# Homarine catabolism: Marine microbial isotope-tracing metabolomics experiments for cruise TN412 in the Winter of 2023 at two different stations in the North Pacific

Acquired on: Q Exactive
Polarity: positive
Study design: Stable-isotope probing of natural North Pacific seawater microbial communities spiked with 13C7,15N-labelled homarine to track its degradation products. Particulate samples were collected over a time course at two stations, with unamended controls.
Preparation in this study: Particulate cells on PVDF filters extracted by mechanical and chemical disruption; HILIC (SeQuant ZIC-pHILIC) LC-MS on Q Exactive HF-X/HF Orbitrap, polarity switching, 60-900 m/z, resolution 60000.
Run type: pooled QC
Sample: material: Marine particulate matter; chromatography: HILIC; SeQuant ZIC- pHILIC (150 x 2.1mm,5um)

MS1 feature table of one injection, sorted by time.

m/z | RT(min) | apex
134.033 | 7.64 | 2.4e5
113.048 | 7.64 | 1.1e5
282.030 | 7.66 | 3.3e4
167.047 | 7.66 | 3.2e4
126.041 | 7.66 | 3.1e4
149.082 | 7.66 | 3.1e4
113.110 | 7.67 | 1.5e5
114.067 | 7.67 | 3.7e4
160.023 | 7.67 | 3.1e4
94.546 | 7.69 | 8.5e4
96.045 | 7.69 | 3.7e4
310.311 | 7.69 | 3.0e4
118.123 | 7.69 | 3.0e4
160.097 | 7.70 | 1.8e5
158.101 | 7.70 | 1.1e5
188.942 | 7.72 | 5.2e4
243.055 | 7.72 | 3.4e4
424.851 | 7.72 | 3.1e4
106.087 | 7.73 | 2.0e5
98.985 | 7.73 | 3.9e4
128.071 | 7.73 | 3.8e4
171.138 | 7.75 | 3.2e4
473.198 | 7.75 | 3.2e4
152.071 | 7.79 | 2.8e5
130.086 | 7.79 | 1.1e5
112.175 | 7.79 | 3.1e4
174.113 | 7.81 | 6.6e4
191.111 | 7.81 | 4.1e4
84.081 | 7.81 | 3.2e4
102.067 | 7.86 | 3.6e4
102.128 | 7.86 | 3.1e4
91.042 | 7.86 | 3.0e4
226.180 | 7.86 | 3.0e4
173.129 | 7.87 | 1.7e5
90.092 | 7.87 | 1.1e5
130.050 | 7.87 | 7.2e4
158.081 | 7.87 | 3.8e4
105.045 | 7.87 | 3.5e4
189.123 | 7.89 | 1.7e5
94.547 | 7.89 | 7.1e4
